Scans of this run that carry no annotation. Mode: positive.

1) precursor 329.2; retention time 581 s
[59.4, 88]
[103.1, 62]
[108.9, 69]
[123.1, 62]
[131.0, 79]
[135.1, 59]
[138.1, 103]
[154.3, 69]
[157.3, 66]
[161.4, 64]
[173.0, 67]
[178.7, 84]
[186.9, 71]
[187.2, 62]
[247.2, 73]
[267.3, 76]
[268.3, 83]
[269.3, 81]
[285.3, 100]
[286.3, 169]
[286.3, 130]
[287.3, 62]
[289.1, 73]
[304.3, 57]
[317.8, 64]
[328.9, 91]
[329.2, 999]

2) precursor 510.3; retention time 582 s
[115.1, 69]
[133.1, 57]
[157.8, 81]
[190.1, 72]
[205.0, 85]
[287.1, 83]
[292.2, 65]
[363.8, 67]
[382.9, 62]
[397.9, 72]
[398.2, 67]
[423.4, 77]
[462.8, 69]
[474.3, 61]
[489.8, 72]
[492.5, 62]
[499.4, 65]
[499.9, 65]
[501.9, 59]
[507.3, 65]
[508.3, 69]
[508.4, 91]
[508.5, 61]
[508.6, 468]
[510.1, 69]
[510.3, 999]
[510.6, 169]
[510.6, 59]

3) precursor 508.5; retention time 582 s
[133.1, 264]
[172.1, 361]
[188.1, 303]
[210.6, 245]
[227.0, 264]
[228.3, 303]
[232.0, 271]
[232.1, 361]
[244.9, 251]
[254.1, 316]
[290.7, 316]
[318.8, 284]
[324.8, 258]
[329.2, 284]
[329.7, 297]
[330.3, 284]
[358.8, 277]
[372.2, 271]
[377.2, 251]
[397.2, 264]
[402.2, 245]
[439.2, 264]
[464.2, 297]
[471.8, 400]
[500.4, 258]
[504.8, 258]
[508.4, 264]
[508.6, 999]

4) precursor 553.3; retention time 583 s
[118.0, 63]
[177.1, 62]
[214.2, 73]
[254.1, 53]
[285.3, 68]
[329.2, 40]
[336.3, 55]
[352.9, 82]
[471.2, 72]
[487.3, 52]
[520.4, 83]
[528.0, 82]
[543.9, 60]
[550.2, 52]
[550.5, 52]
[550.6, 72]
[550.9, 63]
[551.3, 86]
[551.4, 79]
[551.4, 68]
[553.3, 60]
[553.4, 999]

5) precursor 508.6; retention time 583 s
[101.1, 209]
[188.6, 232]
[218.9, 232]
[227.0, 232]
[232.6, 296]
[249.1, 232]
[256.3, 209]
[274.0, 273]
[320.2, 290]
[329.2, 383]
[371.2, 215]
[374.2, 290]
[383.9, 296]
[397.2, 192]
[413.3, 232]
[434.1, 232]
[439.1, 407]
[441.3, 226]
[466.2, 256]
[499.9, 261]
[506.2, 267]
[508.5, 232]
[508.6, 999]

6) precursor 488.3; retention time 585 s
[204.2, 48]
[286.2, 49]
[318.8, 45]
[336.3, 55]
[351.7, 55]
[351.7, 45]
[426.4, 40]
[442.2, 44]
[448.1, 39]
[477.4, 51]
[478.3, 53]
[485.3, 38]
[485.3, 43]
[485.9, 55]
[486.5, 51]
[488.1, 55]
[488.3, 999]

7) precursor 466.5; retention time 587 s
[69.6, 39]
[130.0, 36]
[135.1, 34]
[184.9, 41]
[205.5, 33]
[210.1, 47]
[227.0, 35]
[229.0, 51]
[242.3, 67]
[243.3, 48]
[258.0, 39]
[302.8, 39]
[317.6, 37]
[323.1, 36]
[327.9, 37]
[329.2, 54]
[329.3, 43]
[352.8, 36]
[386.2, 44]
[429.3, 36]
[445.0, 35]
[463.3, 36]
[464.3, 43]
[465.0, 37]
[466.3, 185]
[466.5, 999]
[466.6, 38]
[466.8, 157]

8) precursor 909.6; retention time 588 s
[159.0, 89]
[173.1, 89]
[184.9, 74]
[227.0, 216]
[242.9, 74]
[252.9, 76]
[258.9, 72]
[298.2, 82]
[303.0, 93]
[329.2, 72]
[362.9, 135]
[373.2, 89]
[375.2, 72]
[446.9, 80]
[487.8, 68]
[498.9, 72]
[551.8, 87]
[566.9, 138]
[569.1, 70]
[634.9, 110]
[642.2, 85]
[705.7, 70]
[770.8, 72]
[788.6, 72]
[789.7, 93]
[801.8, 80]
[874.9, 82]
[909.7, 999]

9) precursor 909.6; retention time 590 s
[227.0, 326]
[229.6, 60]
[242.9, 68]
[244.9, 65]
[288.9, 60]
[294.9, 72]
[334.9, 67]
[336.9, 75]
[398.2, 68]
[453.7, 60]
[465.2, 65]
[475.0, 62]
[499.9, 80]
[556.2, 68]
[593.8, 65]
[634.9, 95]
[640.2, 73]
[662.7, 68]
[681.1, 68]
[702.9, 102]
[703.5, 68]
[709.1, 67]
[770.8, 132]
[838.8, 65]
[839.6, 83]
[906.8, 68]
[909.5, 72]
[909.6, 999]

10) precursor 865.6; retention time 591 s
[182.5, 75]
[206.8, 61]
[218.9, 56]
[220.9, 74]
[227.0, 122]
[294.9, 72]
[320.9, 114]
[430.9, 56]
[456.8, 38]
[483.2, 72]
[513.1, 88]
[592.8, 83]
[630.7, 56]
[642.3, 59]
[654.8, 66]
[662.8, 58]
[728.0, 94]
[729.9, 51]
[862.6, 58]
[865.6, 999]
[865.7, 43]

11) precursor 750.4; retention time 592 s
[159.0, 29]
[227.0, 31]
[469.0, 21]
[631.4, 21]
[693.4, 81]
[709.1, 23]
[709.4, 999]
[709.8, 22]
[710.4, 444]
[711.4, 594]
[712.4, 228]
[713.4, 61]
[750.4, 24]

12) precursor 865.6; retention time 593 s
[159.0, 83]
[208.9, 68]
[218.9, 87]
[220.9, 74]
[226.9, 146]
[308.9, 74]
[321.9, 102]
[330.3, 70]
[356.9, 68]
[362.9, 68]
[403.3, 83]
[430.9, 89]
[456.8, 83]
[524.8, 70]
[544.2, 70]
[560.1, 70]
[584.8, 85]
[608.9, 93]
[686.7, 74]
[688.4, 76]
[710.5, 72]
[753.9, 70]
[800.1, 76]
[803.9, 72]
[805.0, 78]
[817.5, 72]
[862.7, 72]
[865.6, 999]

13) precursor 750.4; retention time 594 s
[159.0, 34]
[693.3, 34]
[694.4, 26]
[695.4, 28]
[709.4, 999]
[710.4, 535]
[711.4, 612]
[712.4, 264]
[713.4, 60]
[716.2, 21]
[750.4, 26]
[750.5, 20]

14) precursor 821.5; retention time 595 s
[159.0, 55]
[216.9, 44]
[227.0, 126]
[227.0, 43]
[235.1, 50]
[237.2, 68]
[306.1, 51]
[320.9, 65]
[338.2, 50]
[347.1, 40]
[362.9, 50]
[398.2, 40]
[403.2, 47]
[423.2, 43]
[431.9, 50]
[460.2, 41]
[486.8, 52]
[575.1, 48]
[586.9, 58]
[608.9, 61]
[662.7, 46]
[716.1, 62]
[754.7, 41]
[761.0, 43]
[767.5, 51]
[805.2, 47]
[820.0, 61]
[821.6, 999]

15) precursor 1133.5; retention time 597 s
[65.0, 94]
[112.4, 73]
[116.1, 160]
[159.0, 70]
[159.9, 85]
[171.9, 148]
[172.1, 928]
[173.1, 258]
[174.1, 111]
[218.1, 85]
[231.2, 78]
[242.9, 106]
[404.0, 84]
[430.9, 78]
[439.1, 87]
[440.1, 68]
[441.1, 171]
[442.9, 73]
[485.1, 848]
[486.1, 317]
[487.1, 999]
[488.1, 207]
[489.1, 235]
[489.2, 80]
[669.2, 89]
[833.1, 87]
[878.8, 68]
[1101.7, 71]

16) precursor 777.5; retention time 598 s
[78.1, 57]
[197.1, 72]
[201.0, 82]
[227.0, 90]
[230.0, 66]
[362.9, 62]
[430.9, 110]
[442.9, 61]
[570.8, 69]
[581.8, 57]
[608.8, 67]
[641.1, 46]
[641.8, 61]
[652.8, 57]
[654.4, 66]
[664.8, 59]
[687.2, 80]
[698.3, 80]
[705.6, 57]
[711.2, 53]
[736.4, 64]
[773.6, 53]
[774.4, 82]
[774.9, 57]
[775.3, 108]
[775.4, 79]
[777.3, 89]
[777.6, 999]

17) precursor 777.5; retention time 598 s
[159.0, 102]
[165.1, 70]
[195.0, 68]
[218.9, 79]
[225.2, 70]
[227.0, 81]
[284.0, 70]
[293.0, 97]
[309.0, 73]
[354.8, 87]
[440.1, 75]
[486.4, 95]
[492.1, 93]
[493.9, 91]
[522.6, 89]
[523.6, 72]
[539.2, 81]
[552.8, 100]
[585.0, 70]
[601.2, 85]
[634.9, 87]
[641.1, 73]
[662.0, 85]
[708.5, 108]
[773.0, 89]
[774.5, 130]
[775.9, 77]
[777.6, 999]

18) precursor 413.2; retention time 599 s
[81.5, 73]
[120.2, 49]
[125.2, 69]
[189.0, 54]
[225.4, 43]
[238.3, 44]
[247.9, 45]
[266.4, 44]
[301.1, 44]
[301.2, 55]
[330.0, 43]
[330.1, 44]
[345.9, 52]
[353.1, 68]
[367.2, 58]
[371.2, 87]
[372.2, 45]
[373.4, 50]
[387.2, 44]
[393.4, 51]
[410.3, 55]
[410.5, 107]
[411.0, 60]
[411.3, 41]
[411.5, 45]
[413.3, 999]

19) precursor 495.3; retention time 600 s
[103.7, 33]
[117.6, 38]
[159.0, 71]
[171.1, 40]
[193.4, 31]
[227.0, 315]
[242.3, 35]
[288.9, 65]
[298.3, 32]
[356.9, 32]
[362.9, 56]
[372.2, 31]
[374.9, 44]
[377.7, 35]
[387.8, 31]
[414.3, 34]
[420.8, 34]
[429.0, 30]
[453.8, 38]
[455.0, 35]
[469.8, 31]
[482.8, 38]
[493.3, 85]
[493.6, 81]
[495.0, 38]
[495.3, 999]
[495.4, 36]
[495.6, 109]

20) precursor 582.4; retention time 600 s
[86.2, 70]
[91.0, 86]
[184.9, 51]
[214.7, 75]
[226.9, 62]
[272.2, 59]
[292.2, 60]
[311.9, 48]
[348.9, 52]
[361.3, 75]
[371.2, 49]
[413.3, 64]
[421.0, 53]
[422.8, 83]
[430.9, 64]
[442.9, 55]
[444.9, 94]
[446.9, 45]
[447.9, 56]
[512.3, 49]
[514.8, 56]
[579.5, 45]
[579.9, 63]
[580.3, 64]
[580.6, 57]
[582.4, 999]
[582.5, 53]

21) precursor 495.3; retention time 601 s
[127.0, 38]
[156.1, 33]
[159.0, 56]
[181.1, 29]
[193.8, 32]
[220.9, 42]
[227.0, 143]
[256.3, 34]
[288.9, 29]
[318.9, 28]
[328.9, 35]
[357.2, 31]
[361.3, 38]
[413.3, 31]
[419.3, 37]
[430.0, 31]
[431.9, 36]
[454.8, 35]
[458.3, 44]
[469.8, 32]
[478.5, 31]
[487.3, 32]
[489.8, 31]
[492.1, 28]
[492.5, 28]
[493.5, 30]
[495.3, 999]
[495.6, 144]

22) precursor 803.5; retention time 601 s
[159.0, 43]
[189.0, 61]
[190.0, 44]
[214.2, 39]
[226.9, 105]
[241.3, 40]
[261.0, 38]
[301.1, 179]
[302.2, 42]
[352.8, 39]
[362.9, 56]
[382.2, 42]
[410.5, 58]
[412.2, 38]
[413.0, 57]
[413.3, 999]
[414.3, 321]
[415.3, 82]
[434.1, 46]
[465.2, 38]
[469.0, 62]
[484.1, 40]
[551.9, 38]
[557.9, 40]
[606.8, 49]
[669.2, 56]
[730.8, 43]
[733.5, 53]

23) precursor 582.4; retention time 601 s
[129.0, 83]
[172.1, 93]
[173.2, 79]
[185.9, 71]
[238.9, 81]
[242.9, 83]
[252.9, 101]
[258.3, 85]
[271.9, 95]
[284.0, 75]
[301.7, 118]
[306.9, 93]
[310.9, 71]
[320.9, 81]
[362.9, 75]
[430.9, 93]
[443.9, 79]
[447.9, 89]
[462.3, 103]
[510.8, 87]
[531.7, 79]
[571.9, 87]
[572.4, 120]
[580.3, 75]
[580.4, 95]
[580.7, 107]
[582.2, 101]
[582.4, 999]

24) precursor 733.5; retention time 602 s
[159.0, 99]
[162.9, 66]
[172.1, 48]
[177.1, 70]
[227.0, 68]
[270.0, 67]
[287.1, 45]
[288.9, 62]
[303.9, 51]
[305.2, 62]
[307.1, 46]
[308.9, 49]
[347.0, 61]
[362.9, 66]
[367.3, 48]
[384.1, 55]
[391.3, 49]
[392.3, 45]
[393.3, 100]
[431.9, 45]
[521.2, 45]
[533.8, 65]
[556.7, 50]
[582.4, 48]
[634.9, 45]
[692.5, 48]
[733.4, 46]
[733.5, 999]

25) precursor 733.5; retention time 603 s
[151.1, 82]
[159.0, 168]
[174.9, 69]
[227.0, 86]
[289.6, 102]
[305.1, 69]
[320.9, 69]
[340.7, 71]
[346.2, 71]
[353.2, 88]
[391.3, 84]
[391.3, 65]
[392.3, 73]
[393.3, 67]
[394.3, 71]
[397.2, 86]
[430.9, 102]
[445.8, 67]
[457.8, 80]
[463.1, 93]
[530.1, 75]
[577.4, 73]
[600.1, 84]
[605.2, 65]
[658.0, 101]
[730.5, 75]
[733.5, 999]
[733.8, 60]

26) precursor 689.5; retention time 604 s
[159.0, 38]
[169.2, 58]
[179.4, 50]
[201.0, 59]
[216.9, 61]
[227.0, 51]
[272.2, 51]
[304.9, 66]
[322.9, 48]
[353.3, 50]
[360.2, 55]
[366.9, 47]
[385.4, 56]
[387.8, 56]
[391.3, 47]
[409.2, 51]
[418.9, 59]
[420.8, 65]
[446.9, 42]
[489.8, 55]
[618.7, 48]
[663.8, 47]
[676.8, 66]
[686.5, 55]
[687.5, 89]
[689.4, 62]
[689.5, 999]

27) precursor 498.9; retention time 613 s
[58.9, 79]
[91.0, 93]
[94.2, 70]
[101.9, 87]
[111.9, 77]
[159.0, 224]
[227.0, 999]
[227.0, 75]
[229.0, 75]
[230.1, 85]
[259.1, 70]
[292.9, 72]
[312.3, 77]
[362.9, 286]
[366.9, 83]
[383.2, 83]
[388.8, 81]
[432.2, 75]
[434.9, 91]
[455.3, 73]
[456.8, 89]
[479.2, 75]
[495.3, 95]
[495.4, 81]
[495.6, 292]
[496.3, 99]
[496.6, 121]
[497.2, 83]

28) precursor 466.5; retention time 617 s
[152.1, 62]
[169.2, 52]
[184.9, 38]
[188.1, 36]
[227.0, 36]
[243.3, 41]
[244.0, 45]
[245.9, 41]
[264.9, 44]
[284.6, 50]
[297.2, 36]
[329.1, 38]
[333.1, 36]
[344.7, 43]
[352.8, 44]
[363.0, 39]
[378.2, 49]
[382.2, 39]
[411.7, 33]
[415.4, 46]
[463.2, 39]
[463.3, 50]
[463.3, 36]
[466.2, 30]
[466.2, 40]
[466.3, 83]
[466.5, 999]
[466.8, 52]

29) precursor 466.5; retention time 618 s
[159.0, 102]
[185.9, 40]
[190.1, 59]
[219.1, 67]
[226.0, 42]
[227.0, 55]
[231.0, 52]
[244.2, 39]
[252.9, 49]
[270.3, 38]
[281.1, 40]
[305.2, 38]
[315.7, 49]
[318.0, 38]
[326.7, 39]
[329.2, 38]
[330.0, 48]
[343.2, 48]
[344.0, 49]
[351.9, 52]
[409.0, 42]
[462.2, 42]
[463.8, 40]
[464.3, 45]
[466.3, 41]
[466.3, 105]
[466.5, 999]
[466.8, 74]

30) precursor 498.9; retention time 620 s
[76.3, 69]
[126.5, 82]
[184.9, 106]
[227.0, 999]
[228.0, 142]
[248.0, 72]
[252.9, 64]
[282.8, 60]
[294.9, 53]
[309.4, 69]
[313.2, 69]
[314.8, 60]
[318.9, 64]
[320.9, 70]
[362.9, 129]
[363.9, 81]
[388.8, 57]
[430.9, 69]
[442.5, 70]
[455.3, 76]
[469.3, 60]
[495.6, 278]
[496.3, 70]
[496.4, 94]
[496.6, 130]
[496.8, 79]
[497.2, 76]
[497.3, 62]

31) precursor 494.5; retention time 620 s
[146.1, 63]
[159.0, 50]
[184.9, 44]
[223.9, 72]
[227.0, 240]
[231.1, 56]
[235.1, 53]
[257.3, 72]
[270.3, 52]
[271.3, 97]
[274.0, 48]
[278.9, 53]
[280.9, 44]
[294.9, 47]
[310.8, 52]
[351.2, 57]
[357.1, 55]
[389.9, 57]
[394.8, 47]
[404.8, 47]
[442.2, 46]
[452.2, 68]
[470.7, 50]
[471.8, 46]
[492.5, 183]
[494.3, 48]
[494.6, 999]
[494.7, 78]

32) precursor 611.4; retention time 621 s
[124.1, 45]
[159.0, 47]
[173.2, 88]
[200.9, 38]
[226.9, 45]
[254.3, 41]
[255.0, 50]
[271.0, 50]
[289.2, 51]
[362.9, 49]
[404.9, 39]
[430.9, 44]
[445.2, 48]
[529.8, 69]
[576.4, 52]
[595.3, 41]
[600.9, 47]
[601.5, 57]
[608.9, 72]
[609.1, 56]
[609.3, 44]
[609.4, 52]
[609.7, 46]
[609.7, 43]
[611.4, 50]
[611.4, 999]
[611.5, 47]
[611.7, 40]

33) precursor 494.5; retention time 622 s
[65.8, 59]
[77.7, 67]
[159.0, 56]
[184.9, 67]
[227.0, 203]
[242.3, 55]
[256.3, 73]
[265.3, 61]
[277.8, 61]
[289.1, 65]
[317.7, 67]
[362.9, 67]
[379.8, 68]
[453.8, 55]
[475.4, 61]
[492.5, 108]
[494.3, 62]
[494.5, 52]
[494.6, 999]
[494.6, 102]

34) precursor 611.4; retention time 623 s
[164.2, 49]
[221.1, 37]
[227.0, 70]
[288.3, 38]
[301.7, 46]
[336.9, 49]
[346.8, 39]
[362.9, 56]
[368.9, 42]
[404.8, 43]
[408.9, 52]
[446.3, 43]
[472.9, 45]
[515.9, 50]
[518.7, 39]
[569.5, 40]
[576.4, 39]
[589.4, 42]
[600.4, 63]
[604.0, 48]
[608.7, 57]
[608.9, 48]
[608.9, 47]
[609.4, 43]
[609.5, 38]
[611.1, 38]
[611.4, 999]
[611.5, 39]

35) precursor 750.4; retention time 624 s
[226.9, 82]
[243.9, 27]
[315.1, 24]
[372.1, 22]
[413.3, 32]
[451.0, 22]
[540.9, 22]
[560.8, 23]
[601.1, 27]
[608.6, 23]
[618.7, 27]
[637.3, 23]
[654.3, 23]
[693.3, 28]
[694.4, 55]
[695.3, 53]
[696.4, 28]
[708.6, 27]
[709.4, 999]
[710.4, 449]
[711.4, 559]
[711.5, 32]
[712.4, 185]
[713.4, 44]
[727.4, 23]
[737.4, 24]
[746.8, 24]
[747.8, 23]

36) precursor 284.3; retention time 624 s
[179.4, 64]
[189.2, 81]
[222.0, 74]
[228.1, 74]
[228.8, 69]
[261.9, 71]
[269.1, 73]
[284.3, 999]

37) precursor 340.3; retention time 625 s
[135.1, 109]
[136.3, 84]
[141.0, 72]
[179.1, 82]
[203.0, 62]
[233.7, 86]
[262.1, 86]
[263.1, 77]
[273.2, 82]
[318.9, 67]
[321.3, 59]
[338.3, 55]
[338.4, 82]
[340.2, 94]
[340.4, 999]

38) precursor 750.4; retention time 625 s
[159.0, 62]
[184.9, 26]
[227.0, 56]
[320.9, 31]
[364.9, 23]
[464.2, 25]
[478.2, 23]
[618.8, 25]
[693.3, 51]
[694.4, 38]
[695.3, 23]
[698.4, 23]
[709.0, 29]
[709.2, 31]
[709.4, 999]
[710.0, 25]
[710.2, 24]
[710.2, 24]
[710.4, 516]
[710.5, 24]
[711.4, 644]
[711.5, 31]
[712.4, 205]
[713.4, 34]
[746.9, 22]
[747.6, 23]
[747.8, 49]
[750.4, 24]

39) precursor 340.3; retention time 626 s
[76.5, 73]
[135.0, 59]
[147.9, 55]
[170.2, 65]
[196.2, 64]
[219.9, 69]
[226.8, 55]
[229.2, 90]
[301.2, 62]
[321.3, 55]
[322.1, 61]
[334.7, 78]
[338.2, 80]
[338.3, 111]
[340.2, 73]
[340.4, 999]

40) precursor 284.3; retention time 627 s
[162.3, 38]
[188.1, 43]
[192.9, 37]
[198.3, 51]
[215.8, 42]
[215.9, 52]
[215.9, 36]
[222.5, 42]
[243.9, 47]
[247.2, 57]
[261.9, 34]
[265.9, 57]
[284.0, 49]
[284.2, 36]
[284.2, 38]
[284.3, 999]
[284.4, 38]

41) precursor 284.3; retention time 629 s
[96.7, 72]
[130.9, 70]
[131.3, 76]
[135.8, 80]
[157.1, 85]
[163.9, 78]
[167.1, 76]
[212.9, 80]
[215.1, 81]
[219.0, 95]
[239.1, 95]
[246.1, 80]
[269.2, 76]
[282.1, 74]
[284.3, 999]

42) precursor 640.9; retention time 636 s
[78.1, 292]
[226.9, 530]
[228.0, 323]
[288.9, 346]
[295.0, 315]
[295.9, 369]
[301.2, 323]
[338.0, 323]
[362.9, 353]
[371.2, 300]
[405.5, 407]
[430.9, 584]
[439.2, 284]
[440.8, 300]
[441.3, 307]
[490.9, 338]
[508.1, 353]
[540.6, 346]
[542.6, 338]
[575.1, 377]
[575.4, 284]
[580.9, 315]
[604.3, 361]
[611.4, 338]
[611.9, 400]
[638.6, 384]
[640.5, 338]
[641.0, 999]

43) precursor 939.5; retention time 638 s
[121.4, 45]
[161.0, 46]
[227.0, 225]
[243.9, 47]
[254.9, 51]
[257.0, 46]
[277.2, 56]
[301.2, 46]
[326.9, 46]
[347.2, 58]
[362.9, 95]
[385.9, 55]
[430.9, 91]
[472.3, 43]
[473.9, 44]
[487.9, 50]
[515.9, 49]
[522.6, 97]
[522.6, 100]
[523.6, 59]
[531.1, 47]
[563.4, 47]
[635.9, 47]
[675.9, 44]
[770.8, 46]
[802.7, 44]
[935.6, 62]
[939.6, 999]

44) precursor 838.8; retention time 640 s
[96.1, 112]
[151.1, 85]
[159.0, 83]
[161.0, 81]
[227.0, 999]
[228.0, 102]
[244.9, 91]
[271.0, 85]
[306.9, 79]
[336.9, 91]
[362.9, 276]
[363.9, 85]
[404.9, 85]
[430.9, 187]
[431.9, 131]
[502.7, 85]
[566.9, 212]
[601.5, 81]
[634.9, 104]
[702.9, 289]
[703.9, 95]
[704.9, 83]
[726.5, 122]
[762.8, 85]
[770.9, 133]
[838.5, 89]
[838.8, 91]
[838.8, 122]

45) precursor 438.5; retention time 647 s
[159.0, 24]
[186.0, 20]
[187.2, 32]
[238.9, 25]
[242.3, 25]
[284.3, 27]
[285.3, 21]
[309.3, 26]
[321.9, 24]
[326.2, 22]
[366.0, 20]
[371.2, 72]
[372.2, 19]
[395.2, 23]
[402.7, 20]
[417.5, 22]
[423.7, 20]
[435.2, 24]
[436.2, 21]
[436.6, 26]
[438.2, 25]
[438.3, 20]
[438.5, 999]
[438.6, 23]
[438.8, 27]

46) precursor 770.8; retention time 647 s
[78.6, 75]
[91.0, 97]
[107.6, 73]
[134.0, 86]
[158.6, 82]
[159.0, 158]
[227.0, 999]
[230.9, 82]
[362.9, 238]
[371.2, 79]
[383.2, 81]
[417.0, 77]
[430.9, 312]
[435.9, 90]
[471.1, 81]
[485.9, 79]
[498.9, 187]
[499.9, 106]
[566.9, 121]
[567.0, 84]
[567.9, 152]
[568.9, 103]
[634.9, 398]
[635.0, 79]
[702.9, 137]
[768.5, 82]
[768.8, 81]
[770.9, 97]

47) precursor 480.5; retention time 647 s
[156.0, 65]
[164.1, 69]
[184.4, 80]
[229.3, 65]
[240.3, 68]
[242.3, 74]
[243.9, 71]
[252.9, 63]
[254.3, 63]
[256.3, 60]
[297.9, 69]
[322.2, 60]
[358.4, 76]
[397.2, 54]
[400.0, 72]
[441.3, 119]
[442.3, 48]
[460.5, 82]
[480.5, 999]

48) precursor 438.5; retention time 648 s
[67.0, 16]
[145.0, 15]
[184.9, 15]
[190.9, 16]
[221.1, 18]
[226.9, 17]
[242.3, 17]
[293.2, 23]
[313.6, 18]
[323.0, 18]
[353.0, 16]
[357.1, 18]
[360.8, 20]
[371.2, 56]
[375.2, 15]
[395.0, 18]
[396.2, 22]
[399.0, 16]
[406.2, 20]
[425.2, 20]
[432.1, 16]
[435.2, 17]
[438.3, 20]
[438.3, 20]
[438.4, 29]
[438.5, 999]
[438.7, 15]
[438.8, 19]

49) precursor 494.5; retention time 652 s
[50.0, 14]
[143.4, 12]
[159.0, 30]
[169.4, 13]
[175.2, 12]
[193.2, 14]
[227.0, 117]
[227.0, 15]
[242.3, 16]
[266.2, 14]
[270.3, 17]
[274.7, 12]
[294.9, 12]
[309.3, 12]
[310.9, 12]
[319.8, 14]
[326.9, 14]
[372.9, 12]
[387.4, 12]
[425.9, 14]
[443.9, 12]
[453.8, 15]
[455.3, 13]
[475.5, 13]
[492.3, 14]
[494.2, 12]
[494.4, 12]
[494.6, 999]

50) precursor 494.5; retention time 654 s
[99.0, 12]
[101.2, 12]
[157.0, 12]
[159.0, 32]
[177.2, 18]
[227.0, 48]
[239.4, 18]
[242.3, 16]
[243.3, 14]
[269.3, 16]
[270.4, 13]
[272.0, 12]
[294.9, 12]
[297.2, 12]
[343.8, 16]
[357.1, 15]
[362.9, 17]
[381.3, 12]
[453.8, 13]
[460.8, 14]
[465.8, 13]
[485.7, 16]
[492.7, 13]
[494.2, 12]
[494.3, 16]
[494.4, 13]
[494.6, 999]
[494.7, 19]

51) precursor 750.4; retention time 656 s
[143.2, 25]
[159.0, 39]
[227.0, 124]
[317.0, 25]
[319.1, 26]
[375.9, 27]
[389.2, 33]
[435.8, 25]
[446.9, 27]
[447.9, 32]
[456.8, 27]
[569.3, 28]
[572.3, 25]
[653.3, 35]
[670.0, 26]
[693.3, 56]
[695.3, 49]
[708.3, 28]
[709.4, 999]
[710.4, 651]
[711.4, 508]
[712.4, 189]
[713.4, 30]
[746.6, 26]
[746.9, 41]
[747.9, 76]
[750.4, 38]
[750.5, 35]

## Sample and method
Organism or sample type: Cyanobacteria
Mass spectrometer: maXis
Preparation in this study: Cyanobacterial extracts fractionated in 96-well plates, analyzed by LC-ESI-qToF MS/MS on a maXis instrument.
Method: LC-ESI-qToF MS/MS, maXis
Dataset: Cyanobacteria
